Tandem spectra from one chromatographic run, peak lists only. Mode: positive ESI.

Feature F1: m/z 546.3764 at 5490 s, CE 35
235.224,"4"; 245.897,"3"; 246.827,"4"; 290.815,"5"; 303.268,"4"; 323.062,"3"; 335.093,"7"; 396.849,"6"; 430.961,"3"; 458.398,"4"; 466.223,"5"; 474.694,"100"; 475.310,"3"; 484.825,"8"; 487.574,"5"; 493.319,"8"; 496.963,"5"; 511.043,"9"; 515.991,"5"; 528.390,"23"; 529.304,"12"; 537.597,"4".

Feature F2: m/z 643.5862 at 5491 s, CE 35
210.823,"73"; 325.137,"61"; 347.352,"32"; 352.974,"31"; 365.366,"77"; 369.197,"31"; 381.227,"43"; 391.237,"35"; 437.247,"46"; 497.211,"56"; 502.378,"58"; 511.680,"34"; 555.431,"90"; 567.521,"41"; 580.467,"50"; 581.542,"35"; 583.423,"72"; 585.409,"41"; 607.333,"45"; 615.392,"41"; 625.221,"100"; 626.061,"91".

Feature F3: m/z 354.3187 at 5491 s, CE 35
254.289,"2"; 266.232,"2"; 278.167,"2"; 294.069,"3"; 295.224,"7"; 308.309,"2"; 313.207,"100"; 318.280,"3"; 331.172,"46"; 336.284,"87"; 337.207,"8".

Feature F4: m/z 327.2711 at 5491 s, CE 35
97.036,"2"; 129.027,"3"; 129.995,"4"; 143.937,"2"; 155.023,"3"; 183.210,"2"; 186.138,"3"; 213.115,"2"; 214.115,"6"; 227.094,"3"; 228.135,"4"; 242.104,"2"; 249.230,"2"; 252.121,"2"; 282.171,"3"; 292.275,"6"; 293.202,"2"; 297.289,"2"; 309.279,"6"; 310.212,"100"; 311.060,"4".

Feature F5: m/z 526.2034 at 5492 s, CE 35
237.137,"10"; 281.109,"14"; 337.289,"17"; 353.261,"19"; 368.195,"16"; 381.427,"10"; 396.428,"14"; 409.393,"15"; 421.091,"10"; 423.773,"15"; 437.423,"10"; 451.135,"14"; 453.746,"29"; 462.693,"12"; 464.357,"10"; 465.428,"32"; 466.444,"20"; 477.285,"29"; 507.655,"100"; 508.413,"27"; 509.300,"39"; 516.792,"10".

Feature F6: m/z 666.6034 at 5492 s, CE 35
263.267,"11"; 369.302,"11"; 393.364,"24"; 433.404,"18"; 442.970,"13"; 472.470,"17"; 477.263,"16"; 509.652,"17"; 515.250,"13"; 519.256,"15"; 537.204,"23"; 549.550,"16"; 564.261,"13"; 593.432,"20"; 603.528,"13"; 607.378,"29"; 614.654,"28"; 623.566,"14"; 631.610,"11"; 633.307,"32"; 649.348,"100"; 650.333,"62".

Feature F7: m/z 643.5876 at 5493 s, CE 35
237.102,"35"; 249.075,"52"; 257.306,"42"; 325.018,"34"; 338.268,"32"; 383.220,"64"; 425.317,"76"; 435.051,"31"; 441.417,"28"; 453.199,"33"; 495.154,"37"; 511.022,"45"; 537.411,"44"; 571.093,"33"; 576.210,"49"; 583.266,"67"; 585.521,"73"; 606.534,"36"; 607.305,"81"; 611.551,"69"; 625.245,"100"; 625.910,"43".

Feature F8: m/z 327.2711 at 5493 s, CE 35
123.084,"2"; 130.149,"3"; 144.003,"3"; 213.839,"5"; 228.163,"3"; 249.160,"2"; 250.197,"9"; 292.353,"4"; 297.159,"4"; 300.241,"3"; 310.190,"100"; 311.153,"6".

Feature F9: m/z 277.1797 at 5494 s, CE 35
177.156,"2"; 235.159,"100".

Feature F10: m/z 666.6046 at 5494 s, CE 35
270.098,"17"; 279.214,"14"; 311.032,"17"; 321.193,"13"; 347.369,"18"; 405.241,"34"; 422.035,"13"; 457.512,"18"; 465.485,"25"; 479.292,"18"; 481.440,"32"; 491.389,"15"; 493.392,"23"; 535.355,"53"; 537.364,"26"; 553.491,"12"; 565.430,"25"; 578.852,"22"; 593.479,"39"; 607.328,"46"; 609.419,"29"; 649.584,"100".

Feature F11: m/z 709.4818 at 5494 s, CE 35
220.202,"3"; 279.147,"2"; 305.283,"2"; 317.005,"3"; 347.334,"3"; 351.213,"4"; 426.969,"2"; 463.378,"3"; 477.582,"2"; 503.655,"3"; 507.562,"3"; 509.791,"3"; 533.504,"2"; 587.177,"3"; 597.603,"100"; 621.338,"3"; 647.894,"4"; 663.109,"4"; 667.359,"2"; 673.402,"4"; 691.236,"12"; 691.982,"6".

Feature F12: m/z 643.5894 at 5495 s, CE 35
237.054,"18"; 271.276,"10"; 277.285,"19"; 328.369,"15"; 355.306,"10"; 371.116,"10"; 372.167,"20"; 409.299,"22"; 429.405,"10"; 439.245,"16"; 455.303,"43"; 462.934,"10"; 513.185,"12"; 548.538,"14"; 555.631,"17"; 566.459,"12"; 567.387,"21"; 575.184,"14"; 583.609,"21"; 594.111,"20"; 615.867,"15"; 625.455,"100".

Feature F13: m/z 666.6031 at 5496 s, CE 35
277.162,"21"; 303.278,"12"; 335.256,"23"; 337.155,"14"; 345.179,"12"; 377.173,"15"; 400.280,"16"; 448.532,"28"; 475.431,"13"; 504.475,"12"; 534.777,"28"; 578.368,"18"; 591.646,"13"; 592.310,"45"; 599.383,"33"; 606.078,"17"; 606.873,"20"; 620.510,"21"; 630.371,"38"; 631.091,"17"; 648.361,"100"; 649.429,"51".

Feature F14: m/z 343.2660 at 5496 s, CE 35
109.072,"2"; 123.023,"4"; 197.095,"2"; 247.002,"4"; 249.024,"3"; 255.146,"3"; 297.179,"2"; 301.151,"3"; 307.188,"6"; 325.173,"100".

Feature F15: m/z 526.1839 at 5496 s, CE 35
191.011,"25"; 208.079,"24"; 271.082,"29"; 293.240,"27"; 311.967,"41"; 366.118,"24"; 393.267,"32"; 405.395,"35"; 411.335,"25"; 412.178,"36"; 437.330,"27"; 451.744,"47"; 453.965,"76"; 465.277,"42"; 466.477,"49"; 480.434,"53"; 491.150,"52"; 495.016,"60"; 507.581,"81"; 508.394,"100"; 509.247,"45"; 516.493,"41".

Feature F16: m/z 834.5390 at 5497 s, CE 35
260.735,"22"; 296.942,"7"; 313.362,"47"; 317.196,"7"; 335.287,"36"; 363.433,"7"; 480.956,"9"; 539.056,"40"; 543.995,"13"; 561.199,"19"; 573.561,"86"; 591.315,"98"; 653.667,"9"; 663.365,"16"; 716.695,"7"; 748.183,"10"; 763.315,"7"; 774.957,"15"; 781.613,"16"; 788.684,"16"; 799.412,"31"; 817.195,"100".

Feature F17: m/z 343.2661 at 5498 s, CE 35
109.102,"2"; 123.105,"3"; 255.164,"4"; 301.210,"4"; 307.296,"6"; 325.191,"100"; 326.216,"2".

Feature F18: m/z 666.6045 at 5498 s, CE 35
275.195,"13"; 288.230,"13"; 306.882,"13"; 337.201,"17"; 422.170,"24"; 434.448,"16"; 444.489,"20"; 478.559,"13"; 492.458,"18"; 523.173,"13"; 550.504,"21"; 553.608,"13"; 565.716,"21"; 567.052,"12"; 578.616,"24"; 604.412,"19"; 606.539,"15"; 610.308,"23"; 630.166,"17"; 631.115,"38"; 648.437,"100"; 649.498,"30".

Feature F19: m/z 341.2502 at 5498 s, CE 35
120.977,"4"; 135.085,"2"; 143.040,"4"; 169.080,"2"; 173.041,"3"; 183.054,"2"; 209.047,"5"; 223.142,"2"; 245.246,"3"; 253.070,"2"; 287.220,"3"; 295.279,"3"; 305.215,"6"; 323.251,"100".

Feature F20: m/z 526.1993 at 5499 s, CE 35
224.086,"13"; 238.048,"17"; 271.218,"18"; 352.329,"16"; 393.320,"22"; 395.671,"15"; 412.461,"15"; 449.125,"13"; 450.883,"14"; 451.694,"18"; 463.790,"14"; 468.401,"15"; 475.578,"17"; 477.107,"37"; 479.367,"14"; 481.723,"13"; 490.368,"15"; 491.331,"19"; 507.531,"33"; 508.296,"17"; 509.213,"100"; 516.698,"43".

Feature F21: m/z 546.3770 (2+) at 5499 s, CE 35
251.429,"7"; 273.580,"6"; 279.574,"6"; 287.142,"12"; 295.483,"9"; 317.555,"7"; 335.014,"9"; 352.686,"22"; 397.199,"7"; 458.424,"9"; 474.819,"100"; 484.662,"7"; 486.554,"7"; 501.074,"8"; 511.140,"15"; 516.601,"6"; 528.553,"38"; 529.435,"10"; 537.321,"7"; 564.175,"8"; 696.571,"6"; 948.455,"23".

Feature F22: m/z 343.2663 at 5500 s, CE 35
109.065,"3"; 111.026,"3"; 247.236,"3"; 249.286,"2"; 255.133,"2"; 301.192,"4"; 307.267,"4"; 325.270,"100".

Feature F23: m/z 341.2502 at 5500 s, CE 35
142.979,"3"; 169.052,"3"; 173.052,"4"; 183.133,"2"; 187.060,"4"; 209.156,"3"; 247.195,"6"; 253.084,"2"; 281.067,"2"; 295.154,"3"; 299.196,"3"; 305.262,"5"; 313.301,"3"; 323.253,"100".

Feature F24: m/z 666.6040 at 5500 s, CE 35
259.039,"31"; 280.757,"37"; 336.149,"20"; 371.267,"19"; 376.041,"22"; 477.055,"23"; 491.706,"30"; 494.815,"24"; 535.268,"19"; 571.537,"20"; 592.389,"54"; 595.277,"24"; 602.526,"21"; 606.449,"20"; 610.701,"27"; 613.527,"35"; 617.394,"22"; 620.324,"32"; 621.075,"20"; 630.951,"38"; 648.129,"80"; 648.877,"100".

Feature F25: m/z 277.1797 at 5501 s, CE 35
235.148,"100"; 259.162,"2".

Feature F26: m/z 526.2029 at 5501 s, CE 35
233.208,"10"; 273.168,"12"; 309.202,"15"; 332.216,"15"; 352.331,"9"; 375.333,"11"; 395.100,"14"; 396.185,"14"; 423.412,"11"; 441.461,"18"; 454.027,"40"; 464.482,"24"; 466.391,"22"; 467.411,"15"; 476.091,"21"; 477.042,"25"; 480.055,"11"; 494.434,"22"; 507.481,"35"; 508.380,"100"; 509.236,"43"; 516.681,"29".

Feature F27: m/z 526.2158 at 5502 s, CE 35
177.151,"33"; 179.076,"13"; 325.172,"14"; 326.060,"13"; 350.178,"17"; 351.664,"13"; 355.131,"13"; 363.446,"27"; 384.215,"15"; 392.399,"12"; 393.407,"12"; 449.379,"13"; 454.430,"82"; 463.451,"19"; 466.299,"13"; 468.285,"29"; 472.578,"13"; 477.673,"15"; 490.433,"23"; 491.050,"31"; 508.241,"100"; 509.048,"78".

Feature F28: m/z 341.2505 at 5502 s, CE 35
121.030,"2"; 135.012,"2"; 143.074,"2"; 169.048,"4"; 172.958,"4"; 181.177,"2"; 183.058,"2"; 187.073,"2"; 205.209,"2"; 209.117,"5"; 210.929,"3"; 247.296,"2"; 295.181,"4"; 299.258,"5"; 305.371,"7"; 323.265,"100".

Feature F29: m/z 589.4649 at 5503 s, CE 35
219.210,"37"; 293.173,"46"; 313.228,"44"; 331.012,"12"; 385.403,"9"; 389.397,"19"; 399.205,"11"; 433.442,"15"; 459.328,"58"; 477.053,"10"; 501.420,"28"; 515.478,"55"; 517.369,"9"; 529.352,"16"; 531.391,"14"; 533.210,"10"; 543.308,"9"; 545.319,"100"; 547.441,"40"; 553.395,"11"; 571.033,"25"; 571.659,"87".

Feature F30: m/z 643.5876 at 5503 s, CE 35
237.217,"15"; 265.307,"27"; 285.949,"17"; 293.277,"40"; 326.985,"24"; 330.269,"16"; 408.477,"24"; 471.181,"22"; 484.562,"13"; 506.162,"13"; 551.615,"15"; 557.629,"15"; 566.460,"13"; 570.318,"23"; 578.975,"14"; 582.481,"14"; 584.303,"18"; 587.276,"15"; 609.065,"31"; 616.435,"13"; 626.524,"100"; 627.623,"51".

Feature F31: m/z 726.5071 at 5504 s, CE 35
273.162,"21"; 336.371,"16"; 338.982,"21"; 375.234,"27"; 409.227,"18"; 413.404,"18"; 453.341,"25"; 536.007,"17"; 554.295,"23"; 589.314,"22"; 597.468,"50"; 610.636,"16"; 623.513,"18"; 639.174,"16"; 655.377,"22"; 679.976,"27"; 680.658,"22"; 684.906,"15"; 691.297,"45"; 695.561,"47"; 708.260,"100"; 709.125,"42".

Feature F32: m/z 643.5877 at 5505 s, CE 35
207.069,"21"; 212.860,"21"; 252.021,"23"; 382.373,"22"; 383.381,"20"; 385.329,"30"; 407.433,"29"; 473.354,"18"; 477.094,"26"; 495.466,"21"; 514.505,"22"; 531.077,"18"; 539.404,"23"; 556.595,"23"; 583.019,"32"; 591.210,"37"; 600.288,"34"; 609.297,"100"; 613.288,"27"; 620.473,"20"; 626.196,"58"; 627.395,"66".

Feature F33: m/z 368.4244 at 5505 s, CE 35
152.962,"4"; 181.219,"3"; 200.249,"6"; 211.125,"3"; 250.280,"3"; 280.074,"8"; 281.917,"2"; 290.213,"3"; 295.185,"4"; 307.168,"2"; 309.372,"5"; 310.073,"5"; 322.313,"5"; 324.666,"5"; 326.192,"6"; 327.304,"11"; 332.203,"11"; 333.233,"9"; 340.168,"5"; 350.333,"100"; 351.324,"14"; 361.243,"2".

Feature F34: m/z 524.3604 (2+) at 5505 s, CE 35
229.476,"5"; 308.523,"3"; 331.019,"6"; 374.676,"7"; 390.558,"3"; 397.179,"5"; 421.031,"4"; 422.216,"4"; 423.585,"7"; 437.274,"3"; 450.207,"5"; 452.725,"100"; 463.376,"13"; 464.420,"13"; 466.159,"4"; 471.790,"3"; 480.149,"4"; 490.301,"4"; 506.266,"17"; 507.183,"8"; 515.763,"7"; 904.206,"8".

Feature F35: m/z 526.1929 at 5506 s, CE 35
183.082,"29"; 236.211,"20"; 249.026,"22"; 307.283,"19"; 310.338,"20"; 319.096,"35"; 337.411,"30"; 363.305,"19"; 374.970,"33"; 408.103,"24"; 411.474,"35"; 424.882,"26"; 435.391,"33"; 451.320,"36"; 453.860,"100"; 465.841,"25"; 481.851,"23"; 497.330,"19"; 507.547,"67"; 508.480,"74"; 509.436,"27"; 517.118,"62".

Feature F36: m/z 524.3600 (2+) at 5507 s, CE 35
229.644,"4"; 251.743,"5"; 273.225,"6"; 288.725,"5"; 291.171,"8"; 330.661,"4"; 368.545,"5"; 392.189,"4"; 408.823,"4"; 446.511,"7"; 452.768,"100"; 453.570,"4"; 464.099,"7"; 475.344,"9"; 493.581,"6"; 506.364,"21"; 507.044,"7"; 515.753,"12"; 564.297,"5"; 608.326,"9"; 652.439,"6"; 904.473,"20".

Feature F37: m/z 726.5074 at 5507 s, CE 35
284.161,"7"; 341.188,"13"; 343.062,"6"; 369.782,"9"; 516.341,"11"; 520.465,"9"; 523.095,"10"; 592.172,"7"; 594.410,"11"; 596.954,"11"; 597.637,"100"; 617.215,"6"; 624.717,"7"; 648.430,"11"; 651.453,"9"; 666.473,"14"; 682.927,"9"; 691.090,"6"; 695.280,"41"; 708.255,"34"; 709.261,"25"; 711.961,"9".

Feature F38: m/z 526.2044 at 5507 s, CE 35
237.181,"14"; 261.143,"9"; 280.957,"12"; 281.952,"11"; 295.208,"10"; 327.292,"33"; 337.171,"11"; 338.395,"9"; 408.361,"13"; 452.209,"22"; 454.322,"27"; 455.226,"10"; 465.482,"12"; 466.305,"9"; 467.401,"20"; 480.164,"11"; 491.256,"16"; 498.168,"29"; 504.318,"20"; 507.540,"23"; 508.392,"100"; 509.164,"52".

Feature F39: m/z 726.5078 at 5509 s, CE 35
293.172,"20"; 332.847,"13"; 376.368,"11"; 429.050,"16"; 467.719,"35"; 520.759,"14"; 543.257,"9"; 592.471,"19"; 595.359,"22"; 597.383,"49"; 623.326,"16"; 635.544,"9"; 647.596,"14"; 662.197,"17"; 663.307,"10"; 666.185,"26"; 668.274,"19"; 681.367,"9"; 691.303,"27"; 695.371,"32"; 708.499,"36"; 709.332,"100".

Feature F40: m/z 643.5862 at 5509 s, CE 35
207.187,"24"; 310.281,"21"; 313.110,"21"; 349.870,"26"; 391.342,"40"; 411.064,"27"; 412.112,"23"; 438.147,"31"; 513.220,"47"; 521.091,"25"; 522.055,"26"; 531.137,"23"; 544.235,"20"; 557.536,"26"; 569.490,"22"; 577.405,"33"; 608.688,"61"; 609.364,"45"; 611.875,"20"; 612.601,"32"; 625.990,"51"; 626.914,"100".

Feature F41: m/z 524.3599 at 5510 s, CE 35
201.018,"2"; 281.132,"4"; 338.172,"2"; 338.873,"3"; 374.669,"5"; 380.366,"3"; 382.425,"2"; 422.254,"4"; 439.419,"2"; 447.312,"3"; 450.468,"3"; 452.705,"100"; 453.431,"3"; 462.498,"3"; 464.263,"3"; 465.265,"2"; 467.439,"3"; 478.112,"6"; 488.315,"7"; 493.712,"3"; 506.366,"15"; 515.727,"13".

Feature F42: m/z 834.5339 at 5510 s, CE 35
243.212,"8"; 313.276,"38"; 335.301,"22"; 370.867,"7"; 433.374,"8"; 539.011,"15"; 561.338,"31"; 573.571,"100"; 591.241,"95"; 592.254,"10"; 645.709,"13"; 654.213,"8"; 674.571,"16"; 763.458,"8"; 771.340,"7"; 774.523,"10"; 781.591,"18"; 799.355,"39"; 812.470,"9"; 817.106,"68"; 817.762,"20"; 819.387,"7".

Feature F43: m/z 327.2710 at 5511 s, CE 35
108.975,"2"; 136.985,"7"; 171.090,"3"; 173.140,"3"; 183.031,"5"; 187.197,"3"; 197.147,"4"; 215.177,"2"; 229.102,"3"; 249.245,"3"; 250.964,"13"; 252.970,"9"; 255.119,"14"; 265.247,"3"; 282.032,"4"; 283.182,"9"; 293.318,"5"; 297.342,"3"; 298.221,"3"; 311.271,"100"; 312.332,"3"; 315.128,"2".

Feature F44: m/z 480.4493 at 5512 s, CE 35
193.039,"18"; 208.941,"14"; 337.396,"13"; 340.167,"23"; 361.944,"26"; 374.980,"12"; 378.397,"29"; 379.162,"25"; 380.403,"16"; 384.934,"17"; 406.207,"14"; 419.116,"13"; 420.416,"100"; 422.241,"16"; 429.207,"28"; 434.168,"15"; 435.917,"33"; 442.327,"20"; 444.205,"27"; 451.307,"17"; 462.305,"89"; 463.207,"63".

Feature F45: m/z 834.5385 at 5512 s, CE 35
261.216,"5"; 313.294,"36"; 335.386,"22"; 405.661,"5"; 452.403,"9"; 487.369,"6"; 521.282,"5"; 527.538,"5"; 539.288,"35"; 547.135,"6"; 561.299,"25"; 573.555,"44"; 591.306,"68"; 648.157,"16"; 720.126,"5"; 745.241,"13"; 764.076,"5"; 780.906,"5"; 781.591,"8"; 796.004,"14"; 799.237,"42"; 817.121,"100".

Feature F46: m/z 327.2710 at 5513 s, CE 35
145.053,"3"; 157.078,"3"; 170.897,"3"; 174.930,"3"; 176.817,"3"; 181.136,"4"; 183.084,"7"; 185.007,"3"; 197.249,"4"; 211.222,"5"; 215.113,"4"; 229.189,"3"; 251.128,"10"; 252.953,"17"; 255.208,"12"; 273.131,"3"; 283.118,"7"; 293.024,"6"; 297.359,"6"; 311.181,"100"; 311.925,"4"; 314.964,"3".

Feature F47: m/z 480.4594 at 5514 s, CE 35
196.901,"32"; 223.077,"20"; 225.266,"35"; 235.038,"20"; 264.148,"21"; 336.169,"26"; 352.257,"32"; 362.248,"32"; 378.318,"27"; 380.804,"22"; 392.090,"38"; 403.395,"27"; 406.448,"33"; 418.175,"27"; 420.310,"59"; 422.059,"34"; 423.346,"43"; 430.221,"21"; 445.015,"27"; 447.399,"20"; 462.381,"98"; 463.258,"100".

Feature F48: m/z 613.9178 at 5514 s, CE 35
251.298,"15"; 253.144,"23"; 266.909,"30"; 309.381,"33"; 320.900,"14"; 337.358,"18"; 367.266,"20"; 397.441,"14"; 404.240,"17"; 406.167,"29"; 409.254,"24"; 441.054,"35"; 498.498,"18"; 523.723,"21"; 525.516,"22"; 537.389,"37"; 539.317,"15"; 556.529,"18"; 566.409,"14"; 578.005,"26"; 595.490,"100"; 596.444,"70".

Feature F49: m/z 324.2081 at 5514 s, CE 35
212.089,"4"; 268.161,"100".

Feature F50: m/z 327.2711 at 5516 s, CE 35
108.971,"3"; 123.147,"4"; 136.945,"4"; 176.191,"2"; 181.071,"4"; 183.043,"7"; 187.232,"3"; 196.975,"4"; 212.893,"4"; 215.205,"4"; 231.939,"3"; 241.089,"3"; 250.961,"9"; 253.025,"18"; 255.172,"14"; 271.250,"3"; 282.154,"3"; 283.268,"8"; 293.258,"4"; 297.317,"10"; 299.197,"4"; 311.158,"100".

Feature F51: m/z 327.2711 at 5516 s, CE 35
109.070,"2"; 130.042,"3"; 142.920,"2"; 170.037,"2"; 200.229,"2"; 213.060,"4"; 214.122,"4"; 228.206,"5"; 249.091,"3"; 250.238,"10"; 282.207,"7"; 292.231,"3"; 297.102,"5"; 300.102,"3"; 310.221,"100"; 311.187,"3".

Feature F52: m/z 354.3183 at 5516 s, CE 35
295.237,"7"; 313.245,"100"; 331.041,"35"; 336.313,"53"; 337.351,"3".

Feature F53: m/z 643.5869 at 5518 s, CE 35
253.058,"45"; 255.220,"21"; 309.239,"27"; 323.103,"27"; 349.311,"26"; 369.329,"32"; 397.482,"21"; 425.201,"24"; 453.271,"31"; 455.198,"47"; 469.503,"23"; 473.351,"30"; 511.398,"42"; 512.206,"23"; 513.175,"34"; 583.046,"64"; 584.387,"56"; 585.627,"26"; 597.107,"40"; 608.078,"55"; 620.252,"32"; 625.496,"100".

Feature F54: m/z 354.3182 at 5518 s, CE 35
295.229,"7"; 313.255,"100"; 318.301,"3"; 331.075,"25"; 336.198,"81"; 337.247,"4".

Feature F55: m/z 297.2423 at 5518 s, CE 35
107.071,"2"; 108.948,"2"; 121.097,"2"; 122.891,"3"; 168.993,"3"; 183.120,"3"; 197.107,"4"; 209.068,"2"; 221.192,"4"; 223.217,"2"; 233.159,"4"; 235.124,"3"; 237.180,"8"; 239.241,"10"; 251.051,"10"; 256.023,"2"; 261.202,"8"; 279.172,"100"; 280.065,"7"; 281.064,"9".

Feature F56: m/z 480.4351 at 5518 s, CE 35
213.091,"18"; 219.023,"13"; 234.272,"14"; 262.981,"8"; 295.341,"13"; 310.387,"8"; 320.338,"22"; 322.314,"17"; 335.287,"22"; 378.146,"21"; 380.971,"9"; 400.118,"12"; 402.294,"19"; 403.863,"14"; 406.219,"31"; 408.934,"81"; 420.319,"73"; 422.333,"16"; 434.276,"48"; 444.253,"26"; 462.334,"100"; 463.213,"39".

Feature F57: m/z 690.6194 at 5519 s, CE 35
264.300,"23"; 268.128,"23"; 341.950,"34"; 370.458,"22"; 390.153,"18"; 391.401,"28"; 395.153,"19"; 401.032,"29"; 424.906,"30"; 475.367,"28"; 481.414,"23"; 505.836,"23"; 545.471,"32"; 549.286,"23"; 602.545,"42"; 603.293,"26"; 619.284,"20"; 632.551,"32"; 633.462,"82"; 636.588,"20"; 654.525,"59"; 672.418,"100".

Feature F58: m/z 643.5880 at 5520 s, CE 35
267.107,"32"; 297.226,"44"; 299.308,"43"; 311.279,"38"; 370.805,"52"; 411.266,"55"; 445.340,"73"; 448.386,"38"; 452.970,"46"; 467.356,"34"; 468.428,"32"; 493.672,"54"; 495.347,"100"; 497.324,"41"; 547.482,"32"; 553.454,"36"; 554.631,"34"; 585.379,"40"; 607.507,"68"; 625.170,"57"; 625.789,"82"; 626.493,"43".

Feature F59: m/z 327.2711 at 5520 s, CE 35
108.988,"2"; 128.952,"2"; 142.979,"4"; 144.039,"3"; 214.088,"5"; 228.135,"4"; 250.197,"5"; 252.048,"2"; 292.304,"4"; 300.173,"3"; 310.164,"100".

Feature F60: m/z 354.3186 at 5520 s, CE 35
129.124,"4"; 168.014,"2"; 294.964,"5"; 313.180,"100"; 318.203,"4"; 326.385,"2"; 330.963,"31"; 336.296,"82".

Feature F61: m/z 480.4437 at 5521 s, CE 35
179.108,"7"; 267.178,"9"; 295.321,"10"; 298.117,"8"; 305.869,"8"; 335.287,"8"; 376.089,"8"; 392.202,"7"; 393.348,"14"; 408.742,"13"; 417.418,"9"; 418.456,"19"; 420.234,"14"; 421.314,"24"; 422.364,"10"; 423.262,"11"; 424.415,"8"; 448.215,"7"; 448.987,"17"; 462.417,"100"; 463.216,"12"; 474.307,"17".

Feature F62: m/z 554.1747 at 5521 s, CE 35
237.071,"16"; 295.104,"17"; 325.304,"13"; 355.053,"16"; 367.175,"12"; 408.504,"19"; 423.368,"20"; 425.302,"12"; 444.905,"11"; 463.297,"13"; 465.123,"32"; 479.466,"18"; 493.335,"20"; 494.452,"21"; 495.197,"12"; 505.162,"17"; 507.398,"14"; 508.704,"13"; 517.443,"29"; 535.304,"60"; 536.371,"100"; 544.440,"14".

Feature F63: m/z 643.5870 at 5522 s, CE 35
363.227,"13"; 371.938,"12"; 400.974,"24"; 422.406,"13"; 427.207,"19"; 436.952,"31"; 469.452,"19"; 487.207,"17"; 497.474,"15"; 511.041,"19"; 525.122,"14"; 527.095,"13"; 531.419,"25"; 555.878,"28"; 568.913,"14"; 583.445,"26"; 594.388,"20"; 596.861,"16"; 607.234,"27"; 613.549,"14"; 625.302,"100"; 626.509,"30".

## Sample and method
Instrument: LTQ-FT (Thermo Fisher Scientific)
Sample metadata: blank or medium control
Dataset: LC-MS analysis of parsley
Repository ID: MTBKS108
